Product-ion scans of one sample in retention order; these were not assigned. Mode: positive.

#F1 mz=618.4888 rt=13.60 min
145.088 (3), 172.074 (6), 173.081 (5), 174.090 (5), 186.090 (5), 188.109 (3), 201.115 (31), 202.120 (16), 216.138 (100), 217.146 (69), 218.149 (9), 301.255 (5), 562.422 (4), 573.523 (3), 602.458 (6), 603.451 (4), 604.479 (4), 615.521 (6), 615.587 (8), 616.473 (26), 616.548 (4), 618.487 (71)

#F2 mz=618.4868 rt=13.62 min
117.090 (5), 161.127 (4), 172.075 (5), 173.085 (6), 187.094 (5), 189.105 (4), 201.114 (31), 202.121 (20), 216.138 (100), 217.145 (58), 218.149 (7), 301.256 (9), 337.173 (4), 447.280 (4), 602.461 (9), 604.473 (10), 605.486 (4), 615.530 (14), 615.578 (15), 616.474 (48), 616.579 (8), 618.487 (88)

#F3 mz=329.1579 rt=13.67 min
80.947 (7), 139.111 (8), 195.064 (9), 197.069 (9), 207.132 (5), 213.873 (10), 218.889 (9), 222.868 (10), 235.901 (11), 245.881 (7), 253.098 (10), 258.866 (9), 262.897 (8), 263.875 (8), 271.862 (7), 283.151 (9), 286.968 (9), 299.273 (6), 327.137 (18), 327.206 (19), 327.382 (12), 329.156 (100)

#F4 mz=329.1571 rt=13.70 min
110.105 (10), 143.044 (9), 152.114 (9), 164.080 (8), 182.050 (9), 194.126 (10), 215.878 (10), 236.244 (8), 239.246 (19), 245.897 (11), 263.894 (25), 264.883 (8), 270.193 (11), 279.902 (10), 281.900 (22), 283.154 (8), 293.087 (9), 293.175 (9), 327.151 (14), 327.217 (23), 327.346 (16), 329.154 (100)

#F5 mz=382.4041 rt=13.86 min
84.093 (4), 87.045 (3), 121.058 (4), 164.088 (4), 169.032 (3), 173.013 (3), 186.116 (3), 218.035 (3), 223.100 (3), 233.026 (3), 237.037 (3), 237.099 (4), 305.137 (4), 311.117 (4), 316.726 (3), 318.229 (5), 319.727 (3), 335.218 (3), 336.290 (3), 339.238 (6), 341.968 (3), 382.403 (100)

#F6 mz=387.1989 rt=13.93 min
76.934 (6), 123.118 (5), 159.044 (6), 160.118 (5), 169.090 (6), 187.036 (8), 196.098 (4), 197.079 (6), 237.115 (6), 237.998 (5), 251.163 (7), 255.116 (9), 297.156 (4), 302.058 (5), 327.168 (6), 341.195 (16), 368.261 (10), 385.153 (10), 385.203 (8), 385.261 (27), 385.331 (5), 387.201 (100)

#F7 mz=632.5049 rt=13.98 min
151.079 (3), 171.110 (4), 177.090 (4), 178.122 (4), 187.099 (3), 188.104 (5), 201.112 (5), 202.122 (7), 216.137 (3), 217.144 (4), 268.302 (4), 307.132 (4), 310.149 (6), 312.160 (4), 338.171 (4), 351.186 (3), 367.207 (4), 527.353 (4), 616.478 (6), 617.478 (4), 630.492 (19), 632.502 (100)

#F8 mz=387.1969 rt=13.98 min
90.973 (5), 96.087 (7), 115.051 (6), 141.096 (5), 172.102 (4), 189.016 (10), 209.013 (4), 251.907 (5), 258.929 (8), 326.833 (4), 329.149 (8), 331.187 (5), 341.189 (5), 371.207 (4), 379.986 (4), 382.887 (5), 385.194 (7), 385.232 (8), 385.271 (24), 387.199 (100)

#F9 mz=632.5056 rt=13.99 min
149.096 (6), 151.075 (8), 174.090 (5), 188.107 (8), 202.121 (12), 204.135 (4), 205.148 (5), 217.146 (9), 231.123 (4), 268.299 (4), 320.166 (4), 321.159 (4), 324.163 (5), 338.172 (7), 364.181 (4), 366.206 (9), 616.473 (12), 617.479 (4), 629.501 (3), 630.174 (4), 630.487 (14), 632.506 (100)

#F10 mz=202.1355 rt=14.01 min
83.049 (11), 84.083 (10), 98.071 (11), 115.982 (9), 120.058 (100), 121.060 (24), 122.053 (7), 133.974 (21), 137.092 (9), 150.963 (15), 163.009 (12), 177.980 (15), 179.976 (5), 202.134 (44)

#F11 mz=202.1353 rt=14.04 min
100.076 (11), 101.058 (17), 115.983 (16), 120.057 (100), 131.967 (12), 133.973 (17), 144.104 (15), 151.980 (5), 159.972 (17), 179.976 (8), 202.132 (56)

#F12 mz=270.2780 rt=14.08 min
83.083 (32), 90.979 (61), 143.977 (39), 153.162 (66), 159.113 (41), 184.102 (75), 209.191 (50), 227.252 (100), 230.129 (36), 246.744 (59), 254.246 (39), 268.269 (43)

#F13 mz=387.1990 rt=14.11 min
80.027 (7), 100.075 (8), 123.082 (12), 151.940 (9), 169.085 (9), 177.125 (8), 181.041 (13), 199.026 (6), 251.131 (9), 289.113 (13), 338.170 (7), 341.187 (6), 342.197 (11), 343.103 (9), 343.191 (6), 346.929 (8), 357.166 (9), 384.251 (8), 385.189 (10), 385.259 (57), 385.304 (18), 387.198 (100)

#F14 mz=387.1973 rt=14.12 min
77.006 (12), 115.965 (8), 117.958 (10), 141.987 (10), 170.081 (8), 199.094 (8), 199.997 (8), 225.052 (10), 239.088 (10), 255.119 (18), 256.122 (8), 296.075 (8), 304.958 (9), 311.147 (12), 312.998 (11), 325.237 (8), 341.194 (15), 364.992 (8), 385.255 (58), 385.306 (9), 385.413 (10), 387.198 (100)

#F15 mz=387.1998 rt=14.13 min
121.101 (12), 145.099 (11), 149.096 (14), 156.114 (8), 165.055 (15), 173.109 (10), 184.981 (9), 192.004 (10), 197.092 (14), 241.095 (8), 242.175 (11), 249.098 (8), 259.233 (12), 270.062 (9), 327.075 (9), 329.148 (12), 339.346 (9), 369.225 (16), 385.190 (12), 385.253 (70), 385.295 (27), 387.199 (100)

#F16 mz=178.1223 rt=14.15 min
109.078 (10), 111.094 (13), 122.095 (12), 130.920 (18), 133.973 (5), 135.924 (9), 153.932 (9), 173.942 (8), 178.125 (100)

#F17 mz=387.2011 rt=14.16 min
107.038 (4), 139.071 (7), 153.977 (3), 160.034 (6), 167.108 (3), 188.003 (7), 201.012 (4), 255.121 (8), 269.137 (5), 302.786 (5), 311.149 (6), 318.920 (7), 321.794 (7), 329.137 (6), 341.194 (10), 345.112 (5), 379.396 (6), 384.401 (4), 385.125 (5), 385.182 (12), 385.258 (30), 387.199 (100)

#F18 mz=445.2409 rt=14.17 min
80.948 (24), 90.975 (10), 163.039 (8), 165.088 (11), 187.038 (13), 189.014 (8), 191.112 (15), 235.099 (8), 267.160 (10), 275.864 (9), 299.086 (7), 341.187 (8), 358.181 (8), 399.152 (14), 413.329 (10), 419.882 (10), 427.307 (8), 433.276 (8), 442.349 (10), 443.293 (15), 443.338 (24), 445.243 (100)

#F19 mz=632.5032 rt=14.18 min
151.075 (8), 157.089 (2), 172.073 (5), 173.083 (6), 188.104 (2), 201.114 (37), 202.123 (13), 203.124 (3), 216.138 (100), 217.145 (57), 218.151 (6), 307.264 (3), 366.204 (2), 415.357 (33), 416.355 (12), 616.475 (5), 630.490 (5), 632.504 (62)

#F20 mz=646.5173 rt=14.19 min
83.085 (7), 165.090 (16), 172.075 (5), 173.085 (8), 189.115 (5), 201.115 (37), 202.118 (5), 205.112 (7), 215.145 (5), 216.138 (100), 217.141 (13), 264.268 (13), 285.130 (5), 338.955 (6), 429.319 (5), 429.375 (40), 430.381 (12), 547.349 (5), 632.626 (5), 643.443 (7), 643.954 (5), 644.468 (5)

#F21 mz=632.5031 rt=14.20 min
151.075 (13), 172.075 (3), 173.084 (7), 201.115 (42), 202.121 (20), 203.124 (4), 205.124 (3), 216.137 (100), 217.145 (57), 218.149 (7), 219.147 (3), 338.178 (3), 366.206 (3), 415.356 (36), 416.359 (11), 417.371 (3), 576.432 (4), 616.474 (7), 617.492 (3), 629.508 (4), 630.506 (4), 632.501 (56)

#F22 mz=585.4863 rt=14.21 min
80.949 (5), 123.020 (6), 123.038 (4), 130.155 (5), 147.112 (8), 157.126 (5), 206.139 (5), 303.220 (5), 313.258 (4), 336.318 (4), 356.153 (4), 356.295 (4), 368.265 (5), 398.387 (5), 538.468 (7), 539.461 (7), 569.341 (5), 582.372 (41), 582.888 (7), 583.360 (9), 583.490 (8), 585.490 (100)

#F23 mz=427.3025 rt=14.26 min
176.138 (6), 177.087 (6), 187.109 (7), 195.065 (4), 196.850 (5), 200.865 (7), 211.096 (4), 212.098 (4), 223.127 (4), 239.088 (5), 255.152 (5), 259.103 (5), 295.145 (4), 300.681 (4), 349.164 (4), 381.260 (4), 392.239 (4), 408.300 (4), 425.214 (10), 425.259 (12), 425.483 (6), 427.300 (100)

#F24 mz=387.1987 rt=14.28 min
80.948 (5), 114.083 (5), 123.039 (6), 154.999 (7), 166.988 (7), 171.028 (5), 173.090 (6), 190.893 (10), 196.974 (7), 220.864 (10), 235.099 (5), 239.157 (5), 262.942 (5), 285.169 (7), 341.195 (9), 342.761 (9), 343.202 (5), 385.070 (7), 385.176 (20), 385.254 (29), 385.689 (8), 387.199 (100)

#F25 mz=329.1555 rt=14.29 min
82.948 (8), 133.087 (12), 165.054 (7), 184.000 (11), 191.110 (12), 191.145 (11), 201.161 (10), 208.126 (6), 212.997 (6), 217.878 (9), 238.159 (8), 240.842 (8), 243.884 (9), 255.121 (9), 265.887 (6), 271.115 (18), 299.154 (11), 305.979 (9), 311.271 (5), 327.372 (10), 329.159 (100)

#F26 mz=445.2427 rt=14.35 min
95.087 (6), 123.039 (7), 133.088 (13), 167.095 (6), 188.001 (7), 203.105 (6), 210.112 (7), 255.072 (9), 267.098 (6), 313.158 (8), 341.198 (7), 354.730 (7), 361.261 (6), 363.762 (7), 378.316 (6), 381.167 (5), 399.234 (27), 405.049 (8), 442.183 (9), 443.299 (14), 443.340 (22), 445.241 (100)

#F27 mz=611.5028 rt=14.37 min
149.138 (4), 164.081 (5), 176.067 (5), 186.145 (4), 203.129 (6), 215.177 (3), 253.147 (5), 259.081 (4), 261.164 (4), 297.208 (4), 309.015 (4), 331.262 (11), 342.289 (4), 443.096 (6), 560.470 (4), 569.487 (5), 582.756 (4), 602.459 (9), 609.281 (7), 609.336 (27), 609.404 (9), 611.503 (100)

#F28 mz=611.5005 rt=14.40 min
89.059 (3), 133.085 (2), 140.120 (3), 151.145 (2), 216.921 (3), 228.129 (2), 290.142 (2), 291.236 (2), 305.171 (3), 327.036 (3), 331.255 (3), 340.325 (3), 419.147 (3), 425.190 (2), 425.241 (3), 459.113 (2), 463.386 (3), 467.323 (3), 609.239 (2), 609.333 (9), 609.911 (5), 611.500 (100)

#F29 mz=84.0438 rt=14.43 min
84.044 (100)

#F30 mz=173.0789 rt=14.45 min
85.097 (5), 116.107 (14), 167.955 (10), 173.076 (100)

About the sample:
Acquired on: maXis
Run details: run type: blank
Title: CalTech murine model autism study
